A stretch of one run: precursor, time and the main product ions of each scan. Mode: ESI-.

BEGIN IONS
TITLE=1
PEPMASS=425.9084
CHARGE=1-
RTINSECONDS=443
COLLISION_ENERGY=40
57.0075 37
78.9580 49
112.9844 100
185.2267 37
197.9714 45
221.9469 95
227.2017 46
292.2306 44
END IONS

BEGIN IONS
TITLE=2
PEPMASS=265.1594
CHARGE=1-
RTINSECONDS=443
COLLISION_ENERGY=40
61.9869 18
79.9561 100
94.9795 52
96.9587 54
112.9839 36
159.0806 36
178.9901 23
216.9890 56
222.0757 17
244.9819 53
END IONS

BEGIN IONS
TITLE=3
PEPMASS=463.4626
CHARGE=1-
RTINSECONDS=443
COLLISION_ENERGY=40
78.9578 10
110.9839 8
167.0105 11
295.2642 100
296.2671 7
END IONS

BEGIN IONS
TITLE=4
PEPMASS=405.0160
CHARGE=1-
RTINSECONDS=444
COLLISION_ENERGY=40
172.8849 26
200.8802 100
240.9902 35
260.9968 31
268.8682 49
278.9879 25
281.0041 34
314.9862 23
364.9918 65
384.9945 59
END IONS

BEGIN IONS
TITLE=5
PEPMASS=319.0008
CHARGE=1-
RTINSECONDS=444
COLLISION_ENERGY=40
112.9844 100
114.9889 59
136.8932 27
166.9923 24
214.9933 47
219.9274 32
259.0010 44
278.9845 82
290.9877 30
298.9936 70
END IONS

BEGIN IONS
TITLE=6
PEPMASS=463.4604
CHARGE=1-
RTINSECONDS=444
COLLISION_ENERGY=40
78.9578 11
110.9840 8
167.0105 11
295.2642 100
296.2669 6
END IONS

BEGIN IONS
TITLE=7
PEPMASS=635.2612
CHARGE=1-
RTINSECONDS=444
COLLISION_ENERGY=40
78.9578 100
96.9683 9
130.9827 7
152.9948 69
158.9776 9
171.0057 37
218.2721 52
407.2228 14
579.2603 6
635.2629 27
END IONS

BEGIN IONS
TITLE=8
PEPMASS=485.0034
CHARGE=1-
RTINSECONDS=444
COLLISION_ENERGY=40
78.9579 54
167.0107 33
216.9867 27
218.2641 100
220.1435 29
224.7753 45
326.9919 28
337.9935 29
424.9893 40
464.9973 40
END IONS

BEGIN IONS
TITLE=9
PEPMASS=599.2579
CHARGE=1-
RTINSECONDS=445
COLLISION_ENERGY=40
78.9578 15
110.9844 9
112.9842 9
167.0103 14
199.1699 10
295.2639 100
296.2677 4
463.2825 58
464.2875 3
531.2696 27
END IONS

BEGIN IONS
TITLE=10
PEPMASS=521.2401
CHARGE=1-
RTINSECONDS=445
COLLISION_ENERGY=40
78.9578 5
112.9844 100
180.9722 16
219.8891 7
248.9600 38
295.2642 18
316.9473 13
463.2841 7
521.2413 8
END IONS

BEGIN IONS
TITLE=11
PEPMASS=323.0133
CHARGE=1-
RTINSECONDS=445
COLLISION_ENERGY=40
146.9600 28
178.9915 45
198.9977 39
216.9892 38
218.8362 100
218.8624 42
219.0030 29
262.9920 59
282.9785 33
302.9829 92
END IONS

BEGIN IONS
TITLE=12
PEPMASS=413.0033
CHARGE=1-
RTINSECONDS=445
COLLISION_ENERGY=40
68.9946 10
218.0658 14
218.0909 100
352.9839 22
372.9920 20
392.9880 28
410.4724 12
END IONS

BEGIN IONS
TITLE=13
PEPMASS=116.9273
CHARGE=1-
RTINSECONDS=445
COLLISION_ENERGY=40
99.9245 19
100.9247 3
116.9277 100
END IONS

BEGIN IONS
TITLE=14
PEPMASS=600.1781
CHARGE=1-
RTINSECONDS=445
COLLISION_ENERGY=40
78.9581 14
112.9841 16
152.9945 6
199.1694 100
295.2646 19
296.2673 44
396.2155 41
464.2051 26
464.2870 32
532.2726 19
END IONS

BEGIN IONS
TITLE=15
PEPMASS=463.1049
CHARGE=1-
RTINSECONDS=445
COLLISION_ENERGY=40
78.9578 12
110.9839 8
167.0104 10
295.2640 100
END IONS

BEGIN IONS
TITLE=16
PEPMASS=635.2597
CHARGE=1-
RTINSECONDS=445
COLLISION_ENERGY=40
78.9577 100
89.0773 6
96.9684 8
152.9947 65
171.0056 48
221.1577 6
407.2195 8
635.2594 30
END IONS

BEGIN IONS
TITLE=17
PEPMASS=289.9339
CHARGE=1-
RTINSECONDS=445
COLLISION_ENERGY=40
60.2745 12
170.6643 14
218.2866 25
218.3122 100
221.9463 15
END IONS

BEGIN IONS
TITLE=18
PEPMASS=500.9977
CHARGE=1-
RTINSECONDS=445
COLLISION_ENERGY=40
55.0733 37
78.9575 35
218.1491 100
218.1859 67
224.7857 65
278.9885 41
312.9904 41
440.9833 42
491.1277 36
500.9950 54
END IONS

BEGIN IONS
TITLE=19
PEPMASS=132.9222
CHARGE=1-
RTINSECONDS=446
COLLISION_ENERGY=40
100.9322 4
115.9195 100
116.9196 11
117.9173 6
132.9222 11
END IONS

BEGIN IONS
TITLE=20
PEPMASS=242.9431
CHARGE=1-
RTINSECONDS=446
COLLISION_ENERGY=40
118.9650 16
146.9601 73
160.9763 3
174.9552 100
END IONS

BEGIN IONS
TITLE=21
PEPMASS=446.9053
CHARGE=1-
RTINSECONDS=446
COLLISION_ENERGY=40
118.9648 5
146.9601 42
174.9552 100
217.9738 9
218.0009 13
242.9432 42
298.9907 3
310.9323 7
END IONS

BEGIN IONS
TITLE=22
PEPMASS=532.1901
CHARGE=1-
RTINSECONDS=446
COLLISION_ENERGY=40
78.9578 21
110.9840 13
167.0102 14
199.1697 95
267.2334 6
295.2645 33
296.2675 100
396.2153 43
464.2052 15
464.2849 94
END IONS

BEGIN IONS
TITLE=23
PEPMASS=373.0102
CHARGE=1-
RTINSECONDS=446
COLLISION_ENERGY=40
146.9601 25
174.9545 44
218.1544 100
228.9898 21
248.9955 25
266.9860 16
292.9819 15
304.9134 28
312.9929 18
352.9885 34
END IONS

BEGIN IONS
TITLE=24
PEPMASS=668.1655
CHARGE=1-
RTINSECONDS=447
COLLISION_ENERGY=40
78.9579 11
112.9846 40
199.1697 100
218.1985 71
295.2628 19
296.2683 45
396.2187 31
464.2048 48
464.2861 30
532.2762 19
END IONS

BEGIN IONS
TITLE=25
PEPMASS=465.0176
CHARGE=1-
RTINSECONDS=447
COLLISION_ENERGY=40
78.9579 16
110.9840 10
167.0107 10
199.1698 17
200.1730 5
267.2329 6
295.2640 27
296.2676 100
297.2704 11
396.2148 5
END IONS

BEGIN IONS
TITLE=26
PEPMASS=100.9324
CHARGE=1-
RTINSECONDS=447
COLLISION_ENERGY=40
57.0334 1
81.9198 1
83.9292 1
85.9999 5
100.9322 100
END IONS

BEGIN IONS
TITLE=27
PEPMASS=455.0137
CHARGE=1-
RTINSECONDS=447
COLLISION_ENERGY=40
112.9846 100
199.1698 98
200.1719 48
227.2020 86
287.2233 57
326.9883 55
349.9213 39
391.4380 40
414.9914 41
434.9996 63
END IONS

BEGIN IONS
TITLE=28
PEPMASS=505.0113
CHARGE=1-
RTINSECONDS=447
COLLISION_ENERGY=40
78.9578 38
152.9950 31
164.9265 30
232.9146 16
253.2172 53
267.2324 61
268.2349 24
269.2127 100
340.9839 18
437.2315 67
END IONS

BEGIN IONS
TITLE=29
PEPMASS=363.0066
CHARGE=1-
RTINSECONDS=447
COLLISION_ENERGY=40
114.9875 21
130.9823 50
158.9775 100
224.7787 9
226.9644 46
302.9860 12
308.3427 8
314.9879 9
322.9955 24
342.9840 9
END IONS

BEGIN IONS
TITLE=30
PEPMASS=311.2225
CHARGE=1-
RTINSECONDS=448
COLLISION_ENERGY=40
75.0074 4
118.9649 9
146.9601 56
174.9552 100
197.1180 5
242.9429 8
311.2226 4
END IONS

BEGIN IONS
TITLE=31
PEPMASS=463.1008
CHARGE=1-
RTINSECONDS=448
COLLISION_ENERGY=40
78.9578 11
110.9840 8
167.0105 11
295.2642 100
END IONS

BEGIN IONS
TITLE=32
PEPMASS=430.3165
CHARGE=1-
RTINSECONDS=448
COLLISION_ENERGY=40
78.9578 100
78.9623 20
122.0315 23
158.9780 37
162.9465 21
188.8709 20
226.9666 29
390.9803 26
410.9966 21
END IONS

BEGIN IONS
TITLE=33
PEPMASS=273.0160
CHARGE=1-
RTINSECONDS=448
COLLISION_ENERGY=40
92.9945 23
116.9941 42
166.9913 27
169.0070 38
185.0005 27
204.9887 35
212.9971 23
221.7580 61
232.9836 90
252.9872 100
END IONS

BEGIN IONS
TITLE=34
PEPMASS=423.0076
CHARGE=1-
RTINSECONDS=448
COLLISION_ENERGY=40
78.9578 31
152.9952 40
185.0225 14
227.2006 18
254.2206 34
255.2322 100
278.9871 24
362.9926 16
382.9903 15
402.9856 24
END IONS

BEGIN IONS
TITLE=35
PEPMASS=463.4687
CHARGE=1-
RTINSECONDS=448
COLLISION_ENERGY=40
78.9578 10
110.9840 8
167.0105 10
295.2643 100
296.2673 5
END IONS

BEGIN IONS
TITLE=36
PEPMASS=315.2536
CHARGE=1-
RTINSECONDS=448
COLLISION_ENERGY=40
110.9744 38
150.9529 6
178.9481 12
178.9632 6
228.9888 6
246.9999 8
266.9861 14
274.9940 9
294.9788 13
315.2532 100
END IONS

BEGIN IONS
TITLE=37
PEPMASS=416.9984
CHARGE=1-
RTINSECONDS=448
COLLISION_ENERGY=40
102.9557 41
218.7956 60
228.9884 33
290.9858 37
326.9117 31
328.9838 30
356.9904 35
376.9886 58
396.9937 87
416.9937 100
END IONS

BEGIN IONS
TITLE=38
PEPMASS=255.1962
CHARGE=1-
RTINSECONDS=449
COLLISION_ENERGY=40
92.9946 19
142.9911 9
170.9865 11
187.0004 9
194.9876 10
211.1131 17
214.9931 24
223.0282 9
234.9999 9
255.1967 100
END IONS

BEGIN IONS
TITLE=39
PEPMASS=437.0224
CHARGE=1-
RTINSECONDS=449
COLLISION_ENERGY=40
78.9578 13
110.9841 9
164.9257 4
167.0103 10
171.1011 4
185.0207 4
251.2022 8
267.2311 4
268.2363 13
269.2120 100
END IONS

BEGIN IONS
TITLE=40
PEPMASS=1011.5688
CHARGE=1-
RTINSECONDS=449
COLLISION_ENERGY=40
78.9578 67
96.9687 9
152.9946 100
224.7816 5
253.2164 28
267.2328 27
546.2811 15
560.3004 14
726.1393 3
1011.5688 32
END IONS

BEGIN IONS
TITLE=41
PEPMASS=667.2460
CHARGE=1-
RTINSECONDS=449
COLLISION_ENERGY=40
78.9578 13
110.9838 5
112.9844 20
167.0104 18
199.1708 5
219.9283 22
295.2638 100
296.2657 7
463.2830 53
531.2695 24
END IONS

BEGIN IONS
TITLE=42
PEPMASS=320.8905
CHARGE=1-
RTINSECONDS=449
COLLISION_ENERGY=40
78.9578 21
116.9271 100
152.9947 17
174.9551 10
236.9952 11
240.9886 12
252.9884 16
254.9858 11
260.9957 12
300.9922 23
END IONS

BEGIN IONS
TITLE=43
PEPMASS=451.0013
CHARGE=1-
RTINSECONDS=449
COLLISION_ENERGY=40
78.9581 24
110.9745 49
220.2523 34
220.2790 58
253.2157 82
283.2278 47
283.2649 100
390.9856 34
410.9877 24
430.9895 28
END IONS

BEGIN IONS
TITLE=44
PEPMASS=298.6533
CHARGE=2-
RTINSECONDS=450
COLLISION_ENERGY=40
78.9575 45
79.9562 100
98.9547 60
152.9944 99
218.9866 30
219.4797 40
219.5064 54
238.9925 32
267.2326 71
278.9826 97
END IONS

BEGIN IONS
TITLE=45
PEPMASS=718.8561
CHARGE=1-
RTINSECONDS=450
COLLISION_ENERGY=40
146.9601 40
174.9550 100
222.9442 8
222.9665 16
242.9436 32
310.9315 17
359.3936 8
378.9189 30
446.9149 10
655.3758 8
END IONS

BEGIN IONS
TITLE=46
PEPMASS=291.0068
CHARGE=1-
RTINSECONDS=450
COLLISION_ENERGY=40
112.9844 36
116.9947 26
166.9920 25
186.9981 61
202.9915 36
207.0052 29
218.1443 100
218.1704 25
240.9892 27
250.9928 39
END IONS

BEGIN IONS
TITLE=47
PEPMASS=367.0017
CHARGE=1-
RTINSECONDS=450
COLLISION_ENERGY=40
96.9589 49
222.9990 33
240.8806 27
278.9862 38
306.9827 51
313.7627 31
326.9866 66
346.9889 100
END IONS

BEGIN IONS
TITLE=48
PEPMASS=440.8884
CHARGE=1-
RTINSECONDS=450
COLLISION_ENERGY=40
53.0352 13
146.9599 49
174.9550 71
188.0791 15
195.8046 13
219.1843 100
272.2318 29
304.9127 62
380.9769 19
400.9952 20
END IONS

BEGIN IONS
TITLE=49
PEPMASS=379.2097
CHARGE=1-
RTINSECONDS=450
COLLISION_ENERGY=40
75.0075 5
118.9654 5
146.9600 52
174.9552 100
197.1174 3
218.0603 6
218.0874 4
242.9430 25
END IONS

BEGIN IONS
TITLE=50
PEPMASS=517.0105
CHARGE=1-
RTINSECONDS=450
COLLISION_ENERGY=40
99.0290 69
152.9943 100
162.2040 68
174.9559 97
305.9532 67
388.9769 74
464.9070 76
END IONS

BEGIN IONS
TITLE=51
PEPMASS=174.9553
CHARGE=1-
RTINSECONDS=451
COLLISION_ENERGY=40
118.9650 35
146.9603 100
160.9758 5
174.9551 15
END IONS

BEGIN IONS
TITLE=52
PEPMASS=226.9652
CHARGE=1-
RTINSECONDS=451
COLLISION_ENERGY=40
86.9926 13
92.9944 10
102.9874 17
114.9871 21
130.9825 86
142.9910 14
158.9776 100
162.9980 15
178.9912 10
220.7977 18
END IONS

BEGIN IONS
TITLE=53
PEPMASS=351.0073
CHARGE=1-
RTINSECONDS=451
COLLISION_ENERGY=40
178.9915 42
206.9864 33
224.7804 56
224.8044 26
271.0010 25
282.9782 29
290.9859 100
302.9857 43
310.9947 39
330.9901 37
END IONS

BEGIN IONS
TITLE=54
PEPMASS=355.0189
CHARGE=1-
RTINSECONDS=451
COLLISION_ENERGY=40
190.9923 53
204.9881 42
210.9995 40
231.0046 60
247.0068 34
264.9883 34
266.9849 35
314.9899 100
323.1750 35
334.9962 59
END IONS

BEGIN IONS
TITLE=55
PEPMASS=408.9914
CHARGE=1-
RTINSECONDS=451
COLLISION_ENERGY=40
78.9576 24
152.9948 24
218.1333 100
218.1587 29
241.1800 23
304.9850 15
340.9886 13
368.9785 18
388.9885 27
408.9884 61
END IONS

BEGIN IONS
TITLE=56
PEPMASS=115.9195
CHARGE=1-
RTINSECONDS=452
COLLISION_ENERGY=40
99.9246 30
100.9246 1
115.9197 100
END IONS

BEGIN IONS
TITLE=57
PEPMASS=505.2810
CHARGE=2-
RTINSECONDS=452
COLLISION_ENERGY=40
78.9578 35
152.9948 65
164.9265 33
219.2471 41
219.2742 32
253.2166 97
267.2330 100
269.2116 100
437.2298 76
484.9902 28
END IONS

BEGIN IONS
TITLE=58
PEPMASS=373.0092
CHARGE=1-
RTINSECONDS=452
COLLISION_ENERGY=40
146.9604 79
174.9543 90
225.0057 48
228.9886 64
248.9957 35
264.9889 32
304.9141 68
332.9955 35
352.9838 50
357.0143 100
END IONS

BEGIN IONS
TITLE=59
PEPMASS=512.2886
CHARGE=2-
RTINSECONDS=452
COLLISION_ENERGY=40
78.9578 17
152.9949 44
218.4938 27
218.5191 4
253.2164 11
267.2325 100
268.2357 5
512.2898 41
603.3376 5
757.3481 10
END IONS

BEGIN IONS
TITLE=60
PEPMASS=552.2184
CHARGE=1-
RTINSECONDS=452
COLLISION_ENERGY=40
78.9578 100
96.9684 10
484.2309 51
END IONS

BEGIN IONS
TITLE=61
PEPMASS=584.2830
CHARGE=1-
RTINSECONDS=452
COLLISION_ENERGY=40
78.9577 18
122.0003 8
152.9946 22
196.0375 10
218.9905 10
219.0174 10
225.1852 100
268.0597 7
422.2304 36
584.2838 35
END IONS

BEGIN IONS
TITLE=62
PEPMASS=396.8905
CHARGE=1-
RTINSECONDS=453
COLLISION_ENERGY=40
78.9578 14
90.9324 6
140.0104 4
146.9223 4
192.9283 5
196.0370 7
199.1697 100
200.1733 15
228.2042 4
END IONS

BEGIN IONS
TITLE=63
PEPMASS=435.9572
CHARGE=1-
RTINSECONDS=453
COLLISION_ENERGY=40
78.9577 8
110.9839 6
167.0102 6
218.1370 8
267.1980 7
267.2326 100
268.2360 23
311.9750 9
435.9547 6
END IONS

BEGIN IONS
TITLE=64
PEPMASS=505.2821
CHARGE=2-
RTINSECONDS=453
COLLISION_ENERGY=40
78.9578 37
152.9945 59
164.9265 35
218.5428 72
253.2173 100
267.2325 91
269.2119 75
360.9902 20
437.2271 61
505.2853 36
END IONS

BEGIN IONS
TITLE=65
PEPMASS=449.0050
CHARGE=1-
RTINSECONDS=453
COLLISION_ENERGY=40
78.9579 25
152.9944 31
224.7788 36
253.2156 24
281.2116 100
281.2483 90
304.9978 24
340.9863 26
409.0145 22
428.9826 22
END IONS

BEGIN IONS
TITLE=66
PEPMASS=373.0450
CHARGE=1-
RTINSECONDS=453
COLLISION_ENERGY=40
146.9598 29
174.9548 46
208.9769 39
219.0643 66
225.0071 70
228.9893 31
304.9152 30
352.9872 26
357.0135 100
373.0471 20
END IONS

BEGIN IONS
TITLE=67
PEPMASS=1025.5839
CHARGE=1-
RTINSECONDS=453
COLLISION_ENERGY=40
78.9578 83
96.9680 4
115.9186 4
152.9947 100
253.2180 4
267.2325 49
349.0721 4
560.2983 35
993.5662 8
1025.5900 35
END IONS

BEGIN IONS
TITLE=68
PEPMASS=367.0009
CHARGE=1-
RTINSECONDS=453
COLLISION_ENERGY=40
78.9578 28
171.1020 28
178.9909 21
194.9880 16
219.2114 100
226.0018 14
240.9883 15
306.9823 24
326.9865 25
346.9910 30
END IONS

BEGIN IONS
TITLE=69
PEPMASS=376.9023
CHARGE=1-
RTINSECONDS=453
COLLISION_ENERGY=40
78.9580 25
104.9524 81
112.9844 24
218.7917 27
218.8178 100
240.9295 23
290.9867 21
316.9879 27
336.9987 21
356.9932 27
END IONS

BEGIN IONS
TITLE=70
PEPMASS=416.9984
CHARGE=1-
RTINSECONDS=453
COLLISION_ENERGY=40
218.7999 100
224.7822 60
228.9892 55
278.9828 44
290.9871 50
316.9867 46
356.9776 70
376.9915 89
396.1660 38
396.9877 59
END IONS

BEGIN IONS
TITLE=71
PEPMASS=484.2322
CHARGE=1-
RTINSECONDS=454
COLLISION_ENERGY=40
78.9580 100
96.9684 7
484.2313 44
END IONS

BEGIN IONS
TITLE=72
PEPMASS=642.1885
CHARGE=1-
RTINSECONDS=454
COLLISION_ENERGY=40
58.0289 5
78.9579 73
96.9684 10
160.9613 10
186.9381 90
226.9301 9
228.9490 12
254.9262 100
296.9358 11
310.9532 7
END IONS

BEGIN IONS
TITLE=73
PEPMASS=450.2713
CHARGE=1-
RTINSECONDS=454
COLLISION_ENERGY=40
78.9581 12
100.0391 43
110.9747 10
217.7879 100
253.2166 68
282.2175 9
282.2542 9
283.2646 12
284.2226 48
450.2693 24
END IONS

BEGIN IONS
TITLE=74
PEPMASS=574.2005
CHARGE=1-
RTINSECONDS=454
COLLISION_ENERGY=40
58.0285 4
78.9577 44
96.9687 7
118.9507 4
152.9951 4
160.9613 7
186.9381 100
228.9496 11
242.2119 4
258.9601 4
END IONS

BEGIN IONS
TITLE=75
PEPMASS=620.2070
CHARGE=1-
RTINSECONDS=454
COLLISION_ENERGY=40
78.9578 100
96.9688 14
152.9953 31
181.0936 7
186.9380 62
258.9612 11
357.1747 9
387.7702 8
396.0060 8
END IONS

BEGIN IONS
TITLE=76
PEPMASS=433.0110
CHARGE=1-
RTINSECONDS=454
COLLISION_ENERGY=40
63.0569 48
138.9851 63
181.9288 49
315.6843 63
352.9857 53
372.9951 74
392.9782 65
412.9966 100
END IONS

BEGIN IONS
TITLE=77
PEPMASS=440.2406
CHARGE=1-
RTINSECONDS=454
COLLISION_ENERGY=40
59.0126 74
146.9607 9
174.9547 15
214.0482 14
218.9225 63
235.9260 15
243.1960 100
284.2231 16
304.9135 24
440.2423 34
END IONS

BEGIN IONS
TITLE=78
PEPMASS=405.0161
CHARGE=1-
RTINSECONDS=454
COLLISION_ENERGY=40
57.9723 19
100.0394 36
107.8811 17
172.8846 56
200.8802 100
240.9897 54
260.9955 46
268.8674 38
269.2140 19
364.9836 28
END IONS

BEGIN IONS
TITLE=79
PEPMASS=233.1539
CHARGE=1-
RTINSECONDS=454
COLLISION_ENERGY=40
64.9534 4
97.9417 3
116.9944 10
136.0118 4
136.9310 20
164.9260 39
166.9906 6
192.9914 5
204.9887 9
233.1543 100
END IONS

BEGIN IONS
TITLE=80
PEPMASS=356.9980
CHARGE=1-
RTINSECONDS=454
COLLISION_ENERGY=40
116.9946 42
160.1846 35
189.0360 40
240.9887 41
268.9828 54
276.9896 42
312.2527 36
316.9850 100
336.9878 40
351.7683 41
END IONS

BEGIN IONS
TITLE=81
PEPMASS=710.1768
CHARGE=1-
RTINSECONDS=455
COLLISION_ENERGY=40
78.9577 71
186.9377 100
218.7896 82
250.9318 14
254.9261 76
276.9073 12
291.9568 15
356.7176 11
376.7887 10
479.9913 16
END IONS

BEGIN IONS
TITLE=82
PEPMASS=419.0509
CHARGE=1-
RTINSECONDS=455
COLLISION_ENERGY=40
74.8792 12
218.9426 100
221.9228 12
282.9995 16
338.9891 19
358.9924 16
373.0462 14
378.9879 40
398.9152 13
398.9929 21
END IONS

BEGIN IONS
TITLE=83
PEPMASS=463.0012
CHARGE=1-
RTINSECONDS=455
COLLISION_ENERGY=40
78.9578 10
110.9840 8
167.0105 9
295.2325 3
295.2641 100
END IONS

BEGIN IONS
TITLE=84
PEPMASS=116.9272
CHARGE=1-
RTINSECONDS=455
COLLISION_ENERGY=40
99.9246 17
100.9247 3
116.9277 100
END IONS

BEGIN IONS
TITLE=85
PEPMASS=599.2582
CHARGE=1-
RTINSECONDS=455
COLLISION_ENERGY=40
78.9579 34
112.9844 17
167.0099 12
174.9553 10
199.1693 45
295.2635 100
396.2172 30
463.2840 66
464.2019 10
531.2743 28
END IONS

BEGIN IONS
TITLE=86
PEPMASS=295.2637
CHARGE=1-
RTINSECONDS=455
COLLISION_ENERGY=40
102.9875 4
114.9872 7
130.9824 27
158.9775 42
159.9778 3
219.0149 14
226.9649 7
254.9846 5
274.9926 4
295.2638 100
END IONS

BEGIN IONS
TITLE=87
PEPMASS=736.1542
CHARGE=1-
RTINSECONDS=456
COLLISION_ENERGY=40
112.9842 53
134.1711 12
196.0373 19
199.1698 100
240.9884 11
396.2163 28
464.2049 48
539.4028 11
564.3206 12
679.6333 13
END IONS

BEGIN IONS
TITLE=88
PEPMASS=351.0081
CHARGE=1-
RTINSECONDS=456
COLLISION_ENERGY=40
53.0356 28
206.9862 45
224.7728 74
224.7948 39
226.9935 55
246.9996 70
290.9861 92
302.9865 58
310.9911 100
330.9976 41
END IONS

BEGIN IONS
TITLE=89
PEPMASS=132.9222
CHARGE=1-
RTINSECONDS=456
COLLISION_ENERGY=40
100.9323 6
115.9195 100
116.9195 12
117.9174 6
132.9223 12
END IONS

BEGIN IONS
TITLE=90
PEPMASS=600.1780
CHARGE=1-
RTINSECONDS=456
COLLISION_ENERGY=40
78.9579 18
112.9843 19
140.0109 4
196.0375 14
199.1696 100
253.2178 4
296.2683 8
396.2154 58
464.2036 28
464.2769 4
END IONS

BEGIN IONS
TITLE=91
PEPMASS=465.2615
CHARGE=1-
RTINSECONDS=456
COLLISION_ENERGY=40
78.9577 30
196.0374 11
199.1695 57
200.1730 98
268.2357 14
295.2631 14
296.2669 14
297.2426 54
297.2721 22
397.2184 100
END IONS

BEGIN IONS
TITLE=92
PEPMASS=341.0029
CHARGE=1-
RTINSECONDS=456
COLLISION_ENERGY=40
96.9588 93
204.8998 27
216.9889 100
236.9953 69
252.9889 37
254.9847 41
280.9843 44
290.9833 27
300.9902 64
320.9779 30
END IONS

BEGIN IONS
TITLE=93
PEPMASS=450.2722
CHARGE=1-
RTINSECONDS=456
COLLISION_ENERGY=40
78.9579 34
96.9587 39
100.0391 27
110.9746 16
253.2164 100
283.2646 51
284.2231 49
450.2717 43
END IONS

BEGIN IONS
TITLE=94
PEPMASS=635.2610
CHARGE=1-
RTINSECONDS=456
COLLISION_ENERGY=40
78.9578 100
96.9682 9
130.9823 6
152.9946 61
158.9776 11
171.0058 49
224.7848 10
226.9645 8
407.2218 12
635.2582 28
END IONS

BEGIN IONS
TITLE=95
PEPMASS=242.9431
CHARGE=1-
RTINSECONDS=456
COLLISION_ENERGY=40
118.9650 19
146.9601 77
160.9755 4
174.9552 100
217.9885 7
END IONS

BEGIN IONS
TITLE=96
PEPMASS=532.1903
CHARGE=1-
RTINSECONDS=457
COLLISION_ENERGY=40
78.9578 16
112.9843 4
196.0373 9
199.1696 100
267.2338 6
295.2640 4
296.2673 16
396.2152 63
464.2036 21
464.2857 15
END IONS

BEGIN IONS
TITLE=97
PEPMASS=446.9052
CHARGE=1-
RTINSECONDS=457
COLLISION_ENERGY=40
118.9652 6
146.9600 43
174.9551 100
223.9167 3
223.9386 4
242.9431 40
242.9686 3
310.9323 8
END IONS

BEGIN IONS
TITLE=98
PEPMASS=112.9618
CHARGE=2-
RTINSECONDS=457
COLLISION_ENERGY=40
68.9945 100
84.9895 21
97.9303 8
103.5406 4
219.8949 23
END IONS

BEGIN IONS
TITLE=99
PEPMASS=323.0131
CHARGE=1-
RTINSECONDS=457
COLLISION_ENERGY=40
102.0515 11
178.9911 13
198.9981 30
216.9891 18
218.1033 100
219.0062 19
234.9987 15
262.9929 22
283.0022 18
302.9886 39
END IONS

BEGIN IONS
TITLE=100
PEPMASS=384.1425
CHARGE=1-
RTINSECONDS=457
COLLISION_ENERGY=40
112.9844 100
125.0960 7
180.9721 13
187.0969 10
248.9599 12
384.1414 8
END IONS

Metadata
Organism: Edwardsiella tarda
Acquired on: Agilent 6470A
Run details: strain: ATCC 15947; time: 5 h; medium: M9 minimal medium; treatment: control (no arginine); material: Bacterial cells; chromatography: Normal phase; Agilent ZORBAX Eclipse Plus C18 (100 x 2.1 mm, 3.5 µm)
Project: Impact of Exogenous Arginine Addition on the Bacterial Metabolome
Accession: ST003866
